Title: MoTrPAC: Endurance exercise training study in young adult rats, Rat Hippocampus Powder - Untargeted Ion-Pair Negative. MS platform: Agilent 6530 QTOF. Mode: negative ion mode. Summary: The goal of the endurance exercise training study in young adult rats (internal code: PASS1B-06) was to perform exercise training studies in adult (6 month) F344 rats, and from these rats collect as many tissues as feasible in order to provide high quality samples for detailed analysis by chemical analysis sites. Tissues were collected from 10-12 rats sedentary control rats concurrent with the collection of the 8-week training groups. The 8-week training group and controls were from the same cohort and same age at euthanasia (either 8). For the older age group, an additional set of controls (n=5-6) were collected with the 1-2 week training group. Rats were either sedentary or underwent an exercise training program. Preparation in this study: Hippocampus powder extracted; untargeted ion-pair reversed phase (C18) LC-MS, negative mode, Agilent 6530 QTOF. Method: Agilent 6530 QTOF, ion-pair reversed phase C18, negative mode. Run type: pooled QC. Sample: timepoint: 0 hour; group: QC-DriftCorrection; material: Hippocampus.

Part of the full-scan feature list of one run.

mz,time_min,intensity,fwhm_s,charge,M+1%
1057.951,9.81,2.5e3,4,-,-
1079.933,9.81,2.3e3,4,-,-
1017.965,9.83,1.6e3,5,-,-
806.048,9.85,2.8e3,4,-,-
904.014,9.85,2.7e3,4,-,-
780.385,9.85,2.7e3,8,1,32
1180.031,9.85,1.2e3,6,1,45
1082.063,9.86,4.9e3,5,1,49
1048.076,9.86,3.1e3,4,-,-
1102.083,9.86,2.7e3,4,-,-
696.143,9.86,2.6e3,13,1,26
1107.143,9.86,2.3e3,6,-,-
1104.047,9.86,1.4e3,6,-,-
662.101,9.86,1.4e3,7,-,-
1011.179,9.86,1.1e3,7,-,-
436.956,9.88,3.5e3,6,-,-
782.015,9.88,2.8e3,6,-,-
820.918,9.88,1.8e3,4,-,-
1042.058,9.88,1.7e3,5,-,-
641.204,9.88,1.6e3,6,-,-
951.142,9.88,1.5e3,12,-,-
1002.100,9.88,1.4e3,5,-,-
1138.932,9.88,1.1e3,4,-,-
706.986,9.88,1.1e3,7,-,-
1147.041,9.88,1.1e3,7,-,-
523.990,9.90,4.4e3,7,-,-
685.006,9.90,3.7e3,5,-,-
722.950,9.90,3.5e3,5,-,-
720.011,9.90,2.5e3,6,-,-
885.966,9.90,2.3e3,6,-,-
1046.984,9.90,2.2e3,4,-,-
345.010,9.90,2.0e3,4,-,-
686.050,9.90,2.0e3,6,-,-
863.987,9.90,1.6e3,6,-,-
907.955,9.90,1.6e3,6,-,-
1056.930,9.90,1.4e3,5,-,-
716.937,9.90,1.1e3,6,-,-
360.970,9.90,1.1e3,11,-,-
542.069,9.90,1.0e3,8,-,-
772.038,9.91,5.2e3,5,-,-
1113.125,9.91,3.9e3,7,-,-
912.076,9.91,2.6e3,6,1,29
737.417,9.91,2.1e3,9,1,51
1143.974,9.91,1.9e3,6,-,-
1134.017,9.91,1.8e3,6,-,-
1171.966,9.91,1.7e3,6,-,-
1112.034,9.91,1.3e3,6,-,-
794.018,9.91,1.3e3,5,-,-
974.503,9.91,1.2e3,22,-,-
739.006,9.91,1.1e3,4,-,-
999.109,9.93,5.0e3,6,1,38
708.996,9.93,3.8e3,5,-,-
441.041,9.93,2.5e3,7,-,-
807.045,9.93,2.3e3,6,-,-
740.392,9.93,2.3e3,7,1,40
730.976,9.93,1.6e3,6,-,-
973.005,9.93,1.6e3,4,-,-
803.973,9.93,1.6e3,8,-,-
1070.974,9.93,1.2e3,4,-,-
809.981,9.95,5.0e3,8,1,25
868.069,9.95,2.8e3,6,-,-
869.048,9.95,2.7e3,8,-,-
905.963,9.95,2.7e3,5,-,-
1158.007,9.95,2.5e3,6,-,-
1136.026,9.95,2.0e3,4,-,-
681.073,9.95,1.7e3,6,-,-
1021.086,9.95,1.4e3,8,1,51
1169.090,9.95,1.1e3,8,-,-
612.011,9.95,1.1e3,16,-,-
594.059,9.95,1.1e3,7,-,-
693.000,9.96,3.9e3,5,-,-
1088.004,9.96,2.9e3,5,-,-
530.009,9.96,2.7e3,10,-,-
818.010,9.96,2.1e3,7,-,-
1142.014,9.96,1.9e3,4,1,47
368.999,9.96,1.7e3,4,-,-
773.083,9.96,1.7e3,11,-,-
1038.177,9.96,1.4e3,9,-,-
831.963,9.96,1.2e3,12,-,-
893.901,9.96,1.1e3,7,-,-
1197.019,9.98,4.4e3,4,1,30
1109.987,9.98,4.0e3,5,-,-
769.991,9.98,3.8e3,4,1,24
1175.037,9.98,3.5e3,5,1,53
824.413,9.98,3.4e3,6,1,46
821.438,9.98,2.5e3,7,1,54
1120.026,9.98,2.2e3,5,1,45
530.006,9.98,2.0e3,8,-,-
891.014,9.98,1.6e3,10,-,-
682.957,9.98,1.4e3,6,-,-
673.968,9.98,1.1e3,9,-,-
980.931,9.98,1.0e3,8,-,-
802.016,10.00,2.1e3,6,1,42
918.997,10.00,1.7e3,7,-,-
670.960,10.00,1.3e3,10,-,-
791.970,10.00,1.3e3,6,-,-
662.011,10.01,2.5e3,6,1,39
532.982,10.01,1.9e3,15,-,-
513.005,10.01,1.4e3,7,-,-
518.086,10.01,1.2e3,5,-,-
552.997,10.01,1.2e3,6,-,-
405.030,10.03,3.1e3,5,-,-
683.997,10.03,1.0e3,4,-,-
674.085,10.05,1.6e3,9,-,-
784.417,10.08,3.8e3,6,1,42
662.156,10.08,3.3e3,7,1,29
781.444,10.08,3.1e3,6,1,41
1018.528,10.08,2.7e3,11,1,60
1015.552,10.08,1.7e3,14,1,51
916.211,10.11,1.4e3,6,-,-
493.106,10.11,1.1e3,5,-,-
868.439,10.13,5.3e3,6,1,56
865.463,10.13,3.7e3,6,1,62
888.346,10.13,1.0e3,6,-,-
360.087,10.16,1.3e3,4,-,-
1059.579,10.18,3.0e3,11,1,50
338.988,10.18,2.1e3,6,-,-
678.985,10.20,5.1e3,6,-,-
700.966,10.20,4.1e3,6,1,16
404.131,10.20,3.2e3,6,1,20
722.950,10.20,2.2e3,5,-,-
1040.960,10.20,1.7e3,5,-,-
766.107,10.20,1.6e3,6,-,-
744.129,10.20,1.5e3,8,-,-
686.050,10.20,1.3e3,11,-,-
390.115,10.20,1.2e3,8,-,-
744.932,10.20,1.1e3,11,-,-
426.112,10.21,1.4e3,10,-,-
828.444,10.23,2.8e3,6,1,48
825.468,10.23,2.0e3,7,1,50
740.187,10.25,4.7e3,7,1,44
762.167,10.25,2.0e3,9,-,-
633.126,10.25,1.7e3,22,-,-
1103.606,10.26,3.7e3,13,1,70
912.465,10.26,3.6e3,6,1,60
909.489,10.26,2.5e3,6,1,36
217.065,10.28,2.8e3,5,-,-
444.067,10.28,2.3e3,6,-,-
457.120,10.28,2.2e3,5,-,-
726.172,10.28,2.0e3,5,1,28
762.080,10.28,1.3e3,3,-,-
435.138,10.30,2.4e3,5,-,-
302.043,10.30,2.3e3,6,-,-
299.068,10.30,2.0e3,5,-,-
909.379,10.31,2.7e3,6,1,55
387.025,10.31,1.1e3,14,-,-
872.471,10.33,1.9e3,5,-,-
1093.197,10.33,1.3e3,5,-,-
1071.214,10.33,1.2e3,8,-,-
1147.631,10.34,4.5e3,10,1,56
1194.634,10.34,4.5e3,15,1,59
346.056,10.34,1.4e3,25,-,-
572.218,10.36,2.5e3,5,-,-
683.165,10.36,2.2e3,5,-,-
956.493,10.36,1.6e3,6,-,-
748.155,10.36,1.3e3,5,-,-
705.148,10.36,1.1e3,8,-,-
1043.156,10.38,2.5e3,7,1,39
717.083,10.38,2.1e3,9,-,-
672.130,10.38,1.5e3,7,-,-
495.020,10.38,1.5e3,8,-,-
953.516,10.38,1.4e3,6,1,59
1065.141,10.38,1.4e3,6,-,-
711.110,10.38,1.1e3,3,-,-
1078.168,10.39,4.8e3,6,1,39
593.158,10.39,4.7e3,5,1,38
410.043,10.39,4.6e3,8,-,-
289.068,10.39,4.0e3,5,-,-
752.095,10.39,3.8e3,8,1,27
403.009,10.39,3.7e3,9,-,-
749.113,10.39,3.5e3,6,1,35
941.213,10.39,3.2e3,5,1,33
128.036,10.39,2.8e3,5,-,-
976.219,10.39,2.7e3,6,-,-
963.195,10.39,2.4e3,5,1,38
1097.165,10.39,2.1e3,5,1,53
937.217,10.39,1.8e3,8,1,41
1188.442,10.39,1.6e3,7,1,76
1166.458,10.39,1.5e3,5,-,-
1013.117,10.39,1.5e3,6,-,-
1196.638,10.39,1.4e3,16,-,-
774.077,10.39,1.4e3,8,1,37
423.038,10.39,1.2e3,6,-,-
1119.149,10.39,1.1e3,8,-,-
338.988,10.39,1.1e3,6,-,-
563.112,10.39,1.0e3,6,-,-
1146.397,10.39,1.0e3,4,-,-
949.214,10.41,5.1e3,5,1,33
347.048,10.41,4.8e3,8,1,20
667.106,10.41,4.1e3,6,-,-
1056.184,10.41,3.9e3,6,1,42
727.131,10.41,3.6e3,6,-,-
146.046,10.41,3.4e3,6,-,-
991.135,10.41,3.3e3,6,1,31
1075.187,10.41,3.2e3,7,1,57
730.113,10.41,3.1e3,7,1,35
1015.163,10.41,2.9e3,6,1,43
643.079,10.41,2.7e3,6,-,-
933.247,10.41,2.4e3,5,-,-
689.094,10.41,1.7e3,7,1,43
1053.202,10.41,1.5e3,6,1,37
663.096,10.41,1.5e3,5,-,-
969.150,10.41,1.4e3,7,-,-
992.209,10.41,1.4e3,7,-,-
68.328,10.41,1.3e3,5,-,-
774.069,10.41,1.3e3,12,1,39
666.143,10.41,1.3e3,7,-,-
695.104,10.43,4.0e3,7,1,26
998.199,10.43,3.2e3,7,-,-
665.064,10.43,3.0e3,8,-,-
96.009,10.43,2.8e3,5,-,-
401.058,10.43,2.1e3,4,-,-
832.061,10.43,1.8e3,6,-,-
1094.161,10.43,1.7e3,6,1,36
1100.149,10.43,1.6e3,6,1,42
848.058,10.43,1.4e3,6,-,-
840.389,10.43,1.2e3,5,-,-
407.069,10.43,1.2e3,6,-,-
1072.179,10.43,1.2e3,5,-,-
68.078,10.43,1.1e3,5,-,-
68.245,10.44,1.7e3,6,-,-
68.161,10.44,1.6e3,6,-,-
823.154,10.44,1.3e3,7,-,-
432.025,10.44,1.2e3,6,-,-
1191.658,10.46,3.3e3,16,1,58
1013.179,10.46,1.6e3,7,-,-
605.108,10.46,1.4e3,6,-,-
766.157,10.48,4.3e3,4,1,31
1114.211,10.48,2.5e3,4,-,-
1136.192,10.48,2.1e3,4,-,-
997.183,10.48,1.8e3,10,-,-
743.028,10.48,1.4e3,8,-,-
802.061,10.48,1.1e3,11,-,-
464.097,10.48,1.0e3,5,-,-
587.097,10.49,1.9e3,7,1,39
947.122,10.51,4.7e3,6,1,36
810.121,10.51,3.8e3,5,1,35
709.089,10.51,2.4e3,6,1,36
695.282,10.51,2.1e3,7,-,-
506.025,10.51,1.0e3,8,-,-
969.103,10.53,4.2e3,6,1,34
991.084,10.53,2.4e3,4,-,-
569.026,10.54,2.0e3,7,-,-
937.148,10.54,1.8e3,6,-,-
876.110,10.54,1.7e3,5,1,38
654.003,10.54,1.6e3,7,-,-
693.192,10.54,1.5e3,7,-,-
443.112,10.54,1.2e3,6,-,-
1081.381,10.56,4.7e3,4,1,71
798.236,10.56,4.6e3,4,1,49
854.128,10.56,3.3e3,8,1,35
515.091,10.56,3.2e3,7,-,-
830.191,10.56,2.5e3,6,-,-
512.116,10.56,1.9e3,6,-,-
191.020,10.56,1.8e3,7,-,-
692.197,10.56,1.7e3,7,-,-
877.263,10.56,1.4e3,5,-,-
1166.359,10.56,1.3e3,4,-,-
600.068,10.56,1.3e3,6,-,-
585.128,10.56,1.1e3,4,-,-
509.140,10.58,4.1e3,7,1,34
883.215,10.58,1.8e3,5,1,39
594.116,10.58,1.6e3,6,-,-
591.143,10.58,1.3e3,8,-,-
972.235,10.58,1.1e3,8,-,-
685.044,10.58,1.1e3,5,-,-
410.144,10.63,2.6e3,4,1,33
707.967,10.64,2.8e3,6,-,-
685.983,10.64,2.2e3,5,-,-
877.923,10.64,1.5e3,5,-,-
708.122,10.66,3.7e3,5,1,36
792.946,10.66,1.7e3,5,-,-
771.116,10.66,1.4e3,7,-,-
793.098,10.66,1.4e3,6,1,64
665.155,10.66,1.3e3,10,1,43
521.984,10.66,1.1e3,39,-,-
533.175,10.68,1.1e3,6,-,-
869.125,10.71,1.8e3,6,1,50
1057.156,10.71,1.5e3,6,1,67
771.071,10.71,1.2e3,4,-,-
976.082,10.71,1.1e3,9,1,63
891.108,10.73,2.9e3,6,1,45
1035.173,10.73,2.6e3,6,1,47
828.112,10.73,2.5e3,6,1,39
910.116,10.73,1.2e3,6,-,-
497.063,10.73,1.1e3,8,1,49
1013.189,10.74,5.1e3,7,1,42
621.038,10.76,3.0e3,8,1,28
1127.198,10.78,1.6e3,5,-,-
1149.180,10.78,1.1e3,4,-,-
342.044,10.79,2.7e3,7,-,-
751.041,10.79,1.4e3,6,-,-
427.023,10.79,1.2e3,10,-,-
707.077,10.81,4.6e3,6,1,39
1028.146,10.81,3.7e3,4,1,34
638.031,10.81,3.4e3,6,1,19
1006.164,10.81,3.0e3,4,1,45
302.053,10.81,2.9e3,5,1,19
1192.092,10.81,2.1e3,6,-,-
432.127,10.81,1.8e3,7,-,-
729.059,10.81,1.6e3,6,1,34
1050.131,10.81,1.6e3,5,1,56
1072.112,10.81,1.1e3,6,-,-
893.003,10.83,2.6e3,7,1,30
419.987,10.83,1.4e3,3,-,-
667.127,10.83,1.3e3,7,1,42
527.971,10.84,4.8e3,10,-,-
871.022,10.84,3.4e3,8,1,27
755.074,10.84,2.5e3,6,1,34
587.979,10.86,1.1e3,11,-,-
612.949,10.88,2.3e3,6,-,-
1034.964,10.88,1.5e3,6,-,-
728.153,10.89,1.6e3,9,-,-
744.084,10.89,1.0e3,9,1,42
255.233,10.91,1.4e3,16,-,-
768.180,10.94,1.4e3,7,1,66
652.047,10.96,4.6e3,7,1,27
674.028,10.96,1.5e3,6,1,40
662.215,11.01,1.2e3,5,-,-
663.050,11.08,1.1e3,5,-,-
178.977,11.19,3.1e3,9,-,-
194.989,11.21,3.0e3,6,-,-
84.991,11.21,2.3e3,7,-,-
130.992,11.21,1.5e3,6,-,-
395.149,11.21,1.4e3,23,-,-
459.193,11.21,1.4e3,9,-,-
443.181,11.23,2.5e3,10,1,36
100.934,11.23,2.0e3,22,-,-
945.130,11.23,1.6e3,6,1,35
967.113,11.23,1.2e3,6,-,-
377.190,11.24,1.7e3,14,1,27
112.985,11.26,2.5e3,12,-,-
175.981,11.26,1.0e3,12,-,-
1159.100,11.28,4.5e3,9,1,58
1146.067,11.28,3.9e3,8,1,56
1082.161,11.28,1.6e3,5,1,65
116.927,11.28,1.3e3,16,-,-
1131.104,11.28,1.3e3,6,1,49
1127.092,11.29,2.2e3,8,1,39
226.994,11.29,2.2e3,10,-,-
535.082,11.31,2.1e3,6,2,47
838.128,11.31,1.9e3,6,-,-
209.003,11.33,1.2e3,6,-,-
908.043,11.36,1.5e3,6,1,36
999.317,11.36,1.3e3,7,1,40
892.069,11.36,1.1e3,6,1,32
1149.975,11.38,4.8e3,6,1,41
886.058,11.38,1.6e3,6,-,-
930.025,11.38,1.0e3,6,-,-
1014.999,11.39,1.0e3,6,-,-
741.805,11.41,1.2e3,15,-,-
161.913,11.46,1.5e3,19,-,-
399.323,11.48,3.3e3,7,1,29
830.100,11.48,3.2e3,5,1,25
402.297,11.49,2.8e3,7,1,30
132.924,11.51,3.5e3,46,-,-
996.009,11.51,3.1e3,4,-,-
1062.016,11.51,2.3e3,5,-,-
965.998,11.51,1.9e3,4,-,-
339.301,11.51,1.7e3,9,-,-
115.921,11.53,1.9e3,16,-,-
910.149,11.53,1.1e3,10,-,-
372.214,11.54,4.3e3,7,1,34
369.240,11.54,1.1e3,10,-,-
366.265,11.56,4.6e3,7,1,27
612.249,11.59,1.4e3,6,1,43
919.021,11.61,1.0e3,10,-,-
477.184,11.68,3.0e3,6,1,24
168.989,11.69,2.7e3,7,-,-
784.150,11.73,1.1e3,8,-,-
357.311,11.76,2.0e3,9,1,32
201.023,11.78,1.5e3,6,-,-
291.009,11.78,1.1e3,10,-,-
741.809,11.79,1.9e3,25,-,-
485.335,11.79,1.3e3,9,-,-
259.001,11.81,1.3e3,7,-,-
339.301,11.84,4.5e3,7,-,-
316.921,11.84,2.2e3,25,-,-
231.944,11.84,1.3e3,27,-,-
340.304,11.86,1.7e3,6,-,-
244.986,11.89,2.6e3,10,-,-
180.990,11.89,1.5e3,10,-,-
571.854,11.89,1.3e3,30,-,-
996.743,11.92,1.6e3,26,-,-
276.991,11.92,1.1e3,14,-,-
656.832,11.94,1.6e3,23,-,-
486.875,11.96,1.6e3,13,-,-
826.787,11.96,1.5e3,28,-,-
343.260,11.96,1.3e3,8,-,-
509.189,11.97,1.7e3,6,-,-
1081.717,11.97,1.6e3,13,-,-
911.764,11.99,1.6e3,30,-,-
401.898,11.99,1.3e3,21,-,-
1166.697,12.01,1.1e3,21,-,-
357.312,12.02,2.0e3,8,1,24
469.029,12.09,2.0e3,6,-,-
432.271,12.11,4.5e3,7,1,28
422.998,12.11,2.1e3,14,-,-
507.976,12.11,1.7e3,17,-,-
589.978,12.11,1.4e3,24,-,-
